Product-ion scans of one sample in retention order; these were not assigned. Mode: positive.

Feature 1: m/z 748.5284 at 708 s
# ++++ over 50%
748.5320
# +++ 20 to 50%
688.5145, 320.1501, 709.3847, 689.5137, 576.3836, 233.0821
# ++ 5 to 20%
554.4032, 666.5230, 205.0895

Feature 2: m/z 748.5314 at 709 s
# ++++ over 50%
748.5355, 709.3829
# +++ 20 to 50%
320.1499, 688.5135, 584.5607, 710.3848, 576.3877, 251.0912, 711.3844
# ++ 5 to 20%
233.0815

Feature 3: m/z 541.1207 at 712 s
# ++++ over 50%
541.1227
# ++ 5 to 20%
505.1006, 499.2803, 283.0513, 539.5338
# + up to 5%
275.1171

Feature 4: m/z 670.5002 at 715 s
# ++++ over 50%
670.4980
# +++ 20 to 50%
558.3746
# ++ 5 to 20%
446.2522, 559.3759, 447.2513, 334.1302
# + up to 5%
163.1157, 453.2904, 122.0948, 193.0807

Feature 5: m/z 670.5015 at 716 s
# ++++ over 50%
670.5023
# +++ 20 to 50%
558.3769
# ++ 5 to 20%
446.2516, 559.3795
# + up to 5%
560.3807, 447.2566, 334.1252, 428.2400, 316.1185, 519.3645

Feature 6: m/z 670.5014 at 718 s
# ++++ over 50%
670.5035
# ++ 5 to 20%
558.3784, 446.2527, 559.3832
# + up to 5%
334.1272, 560.3860, 447.2578, 668.6427, 428.2375, 448.2604

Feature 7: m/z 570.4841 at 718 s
# ++++ over 50%
199.0625, 181.0511
# +++ 20 to 50%
182.0543, 311.1893, 463.3044, 351.1832, 570.4872, 109.0643
# ++ 5 to 20%
153.0535, 424.3294

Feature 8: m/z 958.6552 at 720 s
# ++++ over 50%
958.6567, 349.1294
# +++ 20 to 50%
956.6408, 388.1761, 405.1927, 898.6394, 955.6807
# ++ 5 to 20%
370.1703, 406.1776, 418.1906

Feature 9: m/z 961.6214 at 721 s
# ++++ over 50%
961.6189, 958.6561, 959.6583
# +++ 20 to 50%
901.5975, 349.1270
# ++ 5 to 20%
367.1378, 958.7538, 321.1316, 303.1219, 789.4677

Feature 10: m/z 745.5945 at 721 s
# ++++ over 50%
745.5931
# ++ 5 to 20%
709.3720, 743.5557
# + up to 5%
743.6149, 743.4145, 742.5229, 576.4238, 710.3956, 742.9912, 677.5024

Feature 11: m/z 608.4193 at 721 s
# ++++ over 50%
608.4204
# ++ 5 to 20%
605.4230, 605.6191, 269.3060, 310.2759, 606.4254, 587.5957, 299.0621

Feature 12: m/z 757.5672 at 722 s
# ++++ over 50%
757.5670
# +++ 20 to 50%
645.4405, 646.4449
# ++ 5 to 20%
515.3823, 431.2523, 432.2372, 223.0610, 320.1232, 299.0566, 225.0464

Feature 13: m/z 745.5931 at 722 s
# ++++ over 50%
745.5919
# ++ 5 to 20%
709.3755, 614.8324, 742.7939, 741.1688, 742.5338, 726.1397
# + up to 5%
161.1141, 742.4304, 741.5478

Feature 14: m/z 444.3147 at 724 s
# ++++ over 50%
444.3166
# ++ 5 to 20%
136.0623, 417.2904, 148.0598, 416.2831, 179.0450, 162.0750, 257.0377, 385.3380, 384.3127

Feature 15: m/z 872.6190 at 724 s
# ++++ over 50%
872.6191
# +++ 20 to 50%
870.6007
# ++ 5 to 20%
813.6113, 700.4631, 259.1026, 700.4987, 804.5452, 420.2074, 323.1178, 816.5745

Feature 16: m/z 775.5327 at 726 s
# ++++ over 50%
775.5384
# ++ 5 to 20%
614.5739, 663.4104, 267.0862, 193.0875, 221.0864, 285.0995, 184.0796, 717.5351, 605.4142

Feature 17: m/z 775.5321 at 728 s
# ++++ over 50%
775.5334
# ++ 5 to 20%
267.0889, 285.0987, 221.0804, 614.5739, 717.5272, 615.5817, 663.4037, 254.2442, 666.4349

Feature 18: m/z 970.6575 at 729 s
# ++++ over 50%
970.6560
# ++ 5 to 20%
418.1866, 911.6595, 858.5203, 910.6324, 354.1769, 967.6614, 372.1742, 420.1941, 968.6870

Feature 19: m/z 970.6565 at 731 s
# ++++ over 50%
970.6626
# +++ 20 to 50%
418.1849
# ++ 5 to 20%
911.6484, 910.6415, 400.1805, 354.1723, 334.1022, 417.8331, 264.1369, 861.5732

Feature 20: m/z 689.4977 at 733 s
# ++++ over 50%
689.4957
# +++ 20 to 50%
687.5173, 577.3674
# ++ 5 to 20%
465.2451, 686.4269, 578.3690, 330.3103, 335.1044, 283.0777, 584.5020

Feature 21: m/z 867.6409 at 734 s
# ++++ over 50%
362.1594, 867.6456, 812.5925
# +++ 20 to 50%
486.3481, 760.4886, 864.5799, 360.1403, 865.6316, 758.4762, 863.5577

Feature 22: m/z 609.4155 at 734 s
# ++++ over 50%
609.4146
# + up to 5%
606.4175, 607.5992, 442.2394

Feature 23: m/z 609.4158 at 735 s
# ++++ over 50%
609.4159
# + up to 5%
441.2340, 369.2072, 371.1999, 240.2684, 305.1694, 95.0681, 161.0573, 312.8743, 300.1075

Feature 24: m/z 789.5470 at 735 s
# ++++ over 50%
789.5471
# +++ 20 to 50%
786.5840, 787.5819
# ++ 5 to 20%
677.4219, 678.4319, 729.5252, 279.0832, 505.2803, 565.3000
# + up to 5%
679.4750

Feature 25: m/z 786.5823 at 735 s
# ++++ over 50%
786.5866
# +++ 20 to 50%
674.4574, 677.4252, 784.5718
# ++ 5 to 20%
565.2980, 678.4337, 235.1004, 279.0881, 205.0829, 353.1581

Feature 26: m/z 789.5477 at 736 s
# ++++ over 50%
789.5477
# ++ 5 to 20%
279.0872, 677.4221, 786.5831, 729.5264, 787.5881, 235.0970, 678.4246, 617.4037, 207.1035

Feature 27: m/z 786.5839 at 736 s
# ++++ over 50%
786.5860, 279.0860
# +++ 20 to 50%
677.4236, 729.5303, 297.0968, 235.0983, 730.5358, 617.3994
# ++ 5 to 20%
674.4591, 784.5686

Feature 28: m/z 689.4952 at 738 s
# ++++ over 50%
689.4966
# +++ 20 to 50%
577.3704
# ++ 5 to 20%
579.3850, 578.3723, 465.2449, 467.2602, 687.5550, 580.3953, 449.2448, 686.4305

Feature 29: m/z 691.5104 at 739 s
# ++++ over 50%
691.5109
# +++ 20 to 50%
579.3862, 689.4938
# ++ 5 to 20%
467.2598, 577.3667, 580.3874
# + up to 5%
465.2452, 581.3941, 468.2652, 424.7743

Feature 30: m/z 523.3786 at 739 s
# ++++ over 50%
523.3779
# + up to 5%
521.3146, 521.4564

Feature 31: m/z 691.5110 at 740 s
# ++++ over 50%
691.5092
# +++ 20 to 50%
689.4969
# ++ 5 to 20%
579.3874, 580.3878, 577.3689, 467.2592, 465.2429
# + up to 5%
353.1371, 688.5815, 578.3800

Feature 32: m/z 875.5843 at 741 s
# ++++ over 50%
875.5836
# +++ 20 to 50%
323.1124, 305.1024, 287.0915, 815.5706
# ++ 5 to 20%
259.0985, 324.1125, 269.0826, 872.6187, 241.0887

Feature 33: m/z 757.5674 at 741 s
# ++++ over 50%
757.5692
# ++ 5 to 20%
515.3807, 516.3647, 432.2354, 645.4421, 646.4557, 404.2639, 431.2500, 517.3877, 692.5229

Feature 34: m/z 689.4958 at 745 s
# ++++ over 50%
689.4954
# +++ 20 to 50%
465.2479
# ++ 5 to 20%
577.3718, 578.3735, 353.1249, 579.3853, 686.4963, 687.4811, 687.6019, 686.4462

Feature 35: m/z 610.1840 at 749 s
# ++++ over 50%
355.0701, 610.1816
# +++ 20 to 50%
285.0125, 299.0612, 239.0946, 356.0710, 149.0446, 266.9971, 221.0855, 281.0494

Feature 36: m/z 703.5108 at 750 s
# ++++ over 50%
703.5127
# ++ 5 to 20%
591.3882, 592.3913, 479.2625, 701.5728
# + up to 5%
701.4736, 480.2705, 325.2050, 423.2061, 349.1190

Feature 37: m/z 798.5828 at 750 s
# ++++ over 50%
798.5891
# +++ 20 to 50%
686.4596, 795.6016
# ++ 5 to 20%
687.4604, 574.3393, 399.2505, 575.3501, 556.3146, 773.7618, 251.0903

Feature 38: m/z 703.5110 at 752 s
# ++++ over 50%
703.5125
# +++ 20 to 50%
591.3869
# ++ 5 to 20%
479.2622, 592.3900
# + up to 5%
480.2625, 593.3939, 461.2541, 367.1417, 701.5555, 307.1598

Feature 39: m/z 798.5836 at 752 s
# ++++ over 50%
798.5858
# +++ 20 to 50%
686.4599
# ++ 5 to 20%
687.4598, 574.3341, 795.5980, 267.8368, 794.8795, 510.2455, 687.7092
# + up to 5%
622.5399

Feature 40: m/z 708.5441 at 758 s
# ++++ over 50%
708.5519, 705.5269, 704.5223
# ++ 5 to 20%
592.3971, 706.5279, 190.1254, 706.4388, 593.4031, 706.6221, 322.1707

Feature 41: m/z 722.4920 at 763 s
# ++++ over 50%
663.4559, 495.2674, 685.4360
# +++ 20 to 50%
664.4589, 551.3297
# ++ 5 to 20%
439.2047, 496.2705, 665.4611, 686.4375, 607.3901

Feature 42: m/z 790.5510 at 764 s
# ++++ over 50%
128.1073, 130.1599
# ++ 5 to 20%
122.0948, 664.4543, 663.4517, 124.0887, 496.2735, 495.2703, 254.2556, 440.2094

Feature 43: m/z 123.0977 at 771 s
# ++++ over 50%
107.0748, 106.0646
# +++ 20 to 50%
121.0945, 108.0775
# ++ 5 to 20%
123.0944

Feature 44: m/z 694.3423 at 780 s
# ++++ over 50%
653.3192
# +++ 20 to 50%
655.3166, 654.3244, 656.3162, 637.2819
# ++ 5 to 20%
657.3230, 692.4993, 654.4312, 691.5200, 638.2876

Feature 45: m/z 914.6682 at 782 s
# ++++ over 50%
912.6662, 693.3965, 858.6103, 333.1051, 351.1178, 857.6193, 361.1654, 911.5961, 806.5126, 269.0901

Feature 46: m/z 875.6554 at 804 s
# ++++ over 50%
875.6575
# ++ 5 to 20%
336.9870, 635.7676, 873.1130, 873.6117, 874.1224
# + up to 5%
872.6052

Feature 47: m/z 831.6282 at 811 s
# ++++ over 50%
831.6312
# ++ 5 to 20%
719.4728
# + up to 5%
720.4828, 285.0942, 607.3481, 267.0845, 828.5536, 98.1059, 221.0813, 828.7117

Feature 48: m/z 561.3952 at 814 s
# ++++ over 50%
561.3975
# +++ 20 to 50%
310.3142, 559.3757
# ++ 5 to 20%
357.2492

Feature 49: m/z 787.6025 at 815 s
# ++++ over 50%
787.6080
# ++ 5 to 20%
498.6513
# + up to 5%
122.1004

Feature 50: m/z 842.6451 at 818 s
# ++++ over 50%
842.6453
# +++ 20 to 50%
733.4910, 297.0970, 561.3398, 785.5915, 840.6451, 673.4587, 134.0969, 279.0900, 491.2365

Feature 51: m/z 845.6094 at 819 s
# ++++ over 50%
845.6107
# ++ 5 to 20%
279.0852, 785.5879, 297.0955, 786.5891, 842.6435, 280.0860, 843.6471, 235.0977, 561.3362

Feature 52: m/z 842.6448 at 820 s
# ++++ over 50%
842.6430, 279.0872, 297.0963
# +++ 20 to 50%
561.3403, 734.4810, 673.4660, 733.4872, 841.1255, 235.0936, 261.0807

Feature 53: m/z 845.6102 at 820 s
# ++++ over 50%
845.6087
# +++ 20 to 50%
785.5842
# ++ 5 to 20%
279.0860, 733.4840, 843.6503, 673.4651, 297.1006, 561.3552, 786.5938, 787.5995

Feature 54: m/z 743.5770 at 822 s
# ++++ over 50%
743.5818
# ++ 5 to 20%
740.5022, 634.4461, 521.2993, 495.7955, 740.1675
# + up to 5%
741.5429

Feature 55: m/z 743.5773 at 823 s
# ++++ over 50%
743.5798
# ++ 5 to 20%
740.4987
# + up to 5%
633.4308, 309.8531, 741.8651, 268.8403, 740.1568, 739.5251, 741.6506, 740.6162

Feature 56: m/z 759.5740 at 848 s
# ++++ over 50%
759.5707
# +++ 20 to 50%
647.4520
# ++ 5 to 20%
648.4495, 535.3196, 405.1868, 497.7958, 740.1624, 557.7802, 500.3906, 757.5350

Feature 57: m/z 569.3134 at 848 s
# ++++ over 50%
569.3141
# ++ 5 to 20%
567.2997, 226.9513, 129.9860, 362.9193, 184.0953, 158.9638, 279.9274
# + up to 5%
566.4727, 265.9546

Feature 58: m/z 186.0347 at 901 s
# ++++ over 50%
163.0197, 145.0073
# +++ 20 to 50%
181.0284, 102.9966
# ++ 5 to 20%
101.0176, 121.0073, 164.0190, 166.1138, 139.0206, 117.9791

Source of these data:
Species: Tunicata
Acquired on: Bruker Maxis qTOF
Preparation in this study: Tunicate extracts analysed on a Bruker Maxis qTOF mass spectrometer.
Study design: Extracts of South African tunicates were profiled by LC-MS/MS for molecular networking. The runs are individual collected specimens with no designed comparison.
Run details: setting: South Africa marine collection; material: tunicate extract; method: Bruker Maxis qTOF
Dataset: South African Tunicate Collection
MassIVE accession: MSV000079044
